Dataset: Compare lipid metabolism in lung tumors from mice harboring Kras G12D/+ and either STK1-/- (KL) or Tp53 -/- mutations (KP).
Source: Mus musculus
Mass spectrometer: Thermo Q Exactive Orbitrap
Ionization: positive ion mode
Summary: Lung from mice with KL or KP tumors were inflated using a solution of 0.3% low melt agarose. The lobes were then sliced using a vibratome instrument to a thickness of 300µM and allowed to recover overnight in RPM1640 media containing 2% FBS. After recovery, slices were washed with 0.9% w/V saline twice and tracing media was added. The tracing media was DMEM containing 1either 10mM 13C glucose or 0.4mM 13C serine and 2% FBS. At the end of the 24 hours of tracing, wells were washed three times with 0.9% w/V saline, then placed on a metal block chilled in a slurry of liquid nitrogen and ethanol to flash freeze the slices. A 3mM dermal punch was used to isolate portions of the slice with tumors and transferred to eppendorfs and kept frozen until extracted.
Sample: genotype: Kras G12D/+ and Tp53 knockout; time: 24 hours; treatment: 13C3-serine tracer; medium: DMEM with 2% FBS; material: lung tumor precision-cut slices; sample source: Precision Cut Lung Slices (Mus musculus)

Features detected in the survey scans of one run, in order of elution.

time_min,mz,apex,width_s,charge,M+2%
1.44,613.159,2.1e6,7,1,10
1.44,615.166,1.7e6,7,1,18
1.44,608.089,1.0e6,7,1,5
1.45,308.086,1.3e6,8,2,-
1.46,307.083,1.8e6,7,2,-
1.47,489.114,8.2e5,8,1,-
1.47,664.116,7.4e5,9,1,27
1.48,348.070,1.6e6,9,1,17
1.49,345.087,1.1e6,8,1,-
1.50,515.213,2.6e6,3,1,3
1.51,537.195,3.2e6,6,1,4
1.52,261.119,1.2e6,9,-,-
1.53,630.070,7.7e5,10,1,-
1.54,635.141,7.3e5,13,1,-
1.55,350.228,1.2e6,14,1,-
1.56,344.984,7.0e5,9,1,-
1.57,340.047,1.5e6,25,-,-
1.57,453.967,1.3e6,12,1,99
1.59,396.009,1.3e6,13,1,66
1.59,513.923,7.4e5,8,-,-
1.60,316.776,1.1e6,7,-,-
1.61,254.824,2.5e6,9,-,-
1.61,268.104,1.5e6,9,1,-
1.61,312.782,9.8e5,10,-,-
1.61,571.882,8.1e5,9,-,-
1.61,260.027,7.6e5,31,-,-
1.62,338.050,4.6e6,26,1,-
1.62,256.821,3.7e6,10,-,-
1.62,430.696,2.2e6,9,-,-
1.62,372.738,2.0e6,9,-,-
1.62,314.779,1.6e6,9,-,-
1.62,490.652,1.6e6,8,-,-
1.62,370.740,1.2e6,8,-,-
1.62,434.690,1.1e6,9,-,-
1.62,428.699,9.8e5,8,-,-
1.62,271.965,9.7e5,20,-,-
1.63,374.735,1.7e6,9,-,-
1.63,488.655,1.5e6,8,-,-
1.63,548.610,1.1e6,8,-,-
1.63,492.649,1.0e6,9,-,-
1.63,546.613,9.2e5,8,-,-
1.63,608.566,6.9e5,8,-,-
1.64,432.693,2.1e6,9,-,-
1.64,550.608,8.2e5,8,-,-
1.64,564.584,7.4e5,10,-,-
1.64,606.569,7.4e5,7,-,-
1.64,258.817,1.7e6,10,-,-
1.64,446.670,1.3e6,11,-,-
1.65,448.667,1.1e6,12,-,-
1.65,278.868,1.1e6,14,-,-
1.65,390.709,9.2e5,14,-,-
1.65,504.629,8.8e5,11,-,-
1.66,272.794,1.2e6,14,-,-
1.66,506.626,1.0e6,9,-,-
1.67,384.915,2.4e6,19,-,-
1.67,270.797,9.3e5,16,-,-
1.67,260.196,8.6e5,15,-,-
1.67,560.788,7.5e5,14,-,-
1.68,388.711,9.5e5,14,-,-
1.68,360.871,8.8e5,14,-,-
1.68,500.833,8.7e5,14,-,-
1.68,304.909,7.6e5,18,-,-
1.68,422.823,7.1e5,16,-,-
1.69,420.826,1.6e6,16,-,-
1.69,280.865,1.0e6,17,-,-
1.69,396.782,9.7e5,10,-,-
1.70,582.836,7.2e5,16,-,-
1.70,299.009,6.4e6,26,-,-
1.70,261.131,1.2e6,21,-,-
1.70,606.880,1.1e6,18,-,-
1.70,502.830,1.0e6,14,-,-
1.71,442.874,2.3e6,16,-,-
1.71,274.964,1.6e6,19,-,-
1.71,386.912,1.6e6,18,-,-
1.71,254.983,1.2e6,36,-,-
1.71,584.833,9.4e5,14,-,-
1.71,688.883,8.9e5,17,-,-
1.71,362.868,8.5e5,16,-,-
1.71,478.785,7.9e5,14,-,-
1.71,434.803,7.2e5,17,-,-
1.72,466.918,4.0e6,20,-,-
1.72,444.871,2.1e6,17,-,-
1.72,418.829,1.2e6,12,-,-
1.72,632.921,1.0e6,20,-,-
1.72,690.880,8.2e5,16,-,-
1.73,410.957,2.2e6,24,-,-
1.73,550.919,1.5e6,19,-,-
1.73,666.836,8.6e5,14,-,-
1.74,492.960,2.2e6,24,1,-
1.74,460.845,1.2e6,20,-,-
1.74,491.966,7.9e5,23,-,-
1.74,520.973,7.8e5,21,-,-
1.75,468.915,2.6e6,20,-,-
1.75,326.957,1.8e6,24,-,-
1.75,524.877,1.5e6,17,-,-
1.75,526.874,1.4e6,17,-,-
1.75,608.877,1.1e6,16,-,-
1.75,290.938,9.1e5,17,-,-
1.75,714.924,7.7e5,16,-,-
1.75,622.854,7.4e5,16,-,-
1.76,408.960,6.8e6,24,-,-
1.76,572.966,4.3e6,23,1,32
1.76,654.969,2.5e6,21,1,-
1.76,548.922,2.3e6,19,-,-
1.76,630.924,1.8e6,18,-,-
1.76,648.895,7.8e5,18,-,-
1.77,490.963,7.1e6,24,-,-
1.77,482.892,2.1e6,19,-,-
1.77,458.848,1.2e6,21,-,-
1.77,302.912,1.1e6,18,-,-
1.77,598.014,1.1e6,28,-,-
1.77,436.801,8.3e5,18,-,-
1.77,262.925,3.4e6,23,-,-
1.77,564.896,1.3e6,19,-,-
1.77,400.889,1.3e6,18,-,-
1.77,712.928,1.2e6,17,1,-
1.77,278.899,9.4e5,18,-,-
1.77,283.102,8.8e5,21,-,-
1.77,542.848,8.2e5,16,-,-
1.78,314.983,1.9e6,23,-,-
1.78,397.171,1.3e6,18,-,-
1.78,545.018,1.2e6,26,-,-
1.78,500.992,8.1e5,31,-,-
1.78,600.807,7.5e5,14,-,-
1.78,627.021,7.0e5,26,-,-
1.79,424.934,3.0e6,21,1,-
1.79,298.025,1.9e6,27,-,-
1.79,484.890,1.3e6,18,-,-
1.79,463.015,1.3e6,28,-,-
1.79,354.024,1.1e6,20,-,-
1.79,566.893,8.9e5,19,-,-
1.79,540.851,8.1e5,18,-,-
1.79,624.851,7.5e5,17,-,-
1.80,506.937,2.8e6,21,-,-
1.80,679.013,2.5e6,28,-,-
1.80,276.902,2.3e6,19,-,-
1.80,656.965,7.5e5,20,-,-
1.81,408.079,1.2e6,21,-,-
1.81,694.988,9.4e5,23,-,-
1.82,597.010,6.7e6,29,-,-
1.82,340.072,1.9e6,28,-,-
1.82,377.106,1.7e6,19,-,-
1.82,426.931,1.2e6,21,-,-
1.82,670.943,1.1e6,18,-,-
1.83,392.105,4.2e6,19,-,-
1.83,736.972,1.7e6,21,-,-
1.83,284.009,1.1e6,22,-,-
1.83,474.109,9.3e5,15,-,-
1.83,379.112,7.0e5,18,-,-
1.84,530.982,4.5e6,26,-,-
1.84,342.931,9.3e5,23,-,-
1.84,418.989,7.9e5,34,-,-
1.84,440.908,7.9e5,18,-,-
1.84,728.902,7.7e5,16,-,-
1.84,313.999,7.4e5,17,-,-
1.84,433.168,1.6e6,20,1,-
1.84,508.934,1.1e6,21,-,-
1.84,473.125,1.0e6,18,-,-
1.84,646.899,1.0e6,17,-,-
1.84,402.886,9.2e5,18,-,-
1.85,391.121,4.1e6,19,1,-
1.85,553.169,2.9e6,23,1,-
1.85,434.008,2.0e6,32,-,-
1.85,310.040,9.8e5,36,-,-
1.85,417.137,7.1e5,19,-,-
1.86,588.940,1.6e6,22,1,41
1.86,619.198,1.5e6,19,1,-
1.87,448.143,2.3e6,19,1,-
1.87,407.095,1.1e6,21,-,-
1.87,355.046,8.2e5,21,-,-
1.88,378.069,3.5e6,20,-,-
1.88,326.056,1.6e6,28,1,-
1.89,302.074,4.0e6,21,1,-
1.89,419.153,1.9e6,20,-,-
1.89,328.035,1.0e6,23,-,-
1.89,522.911,7.0e5,19,-,-
1.90,444.098,2.0e6,18,-,-
1.90,526.101,1.4e6,18,1,-
1.90,421.132,9.4e5,19,-,-
1.90,464.117,8.2e5,20,-,-
1.91,300.946,2.1e6,28,-,-
1.91,612.984,1.8e6,26,-,-
1.91,271.002,8.2e5,33,-,-
1.93,546.955,8.3e5,23,-,-
1.94,448.978,6.1e6,29,-,-
1.94,286.970,1.3e6,30,-,-
1.95,464.952,1.1e6,26,-,-
1.95,384.077,1.1e6,21,-,-
1.95,284.993,9.3e5,31,-,-
1.98,311.089,9.4e5,37,-,-
1.98,366.975,4.4e6,31,-,-
1.98,390.994,8.3e5,31,-,-
1.98,382.949,8.1e5,27,-,-
2.01,285.975,1.1e6,31,-,-
2.02,448.999,8.0e5,28,-,-
2.05,292.960,1.4e6,27,-,-
2.05,531.002,1.1e6,28,-,-
2.05,285.996,7.5e5,36,-,-
2.17,357.131,8.2e5,35,-,-
2.68,344.985,8.9e5,92,-,-
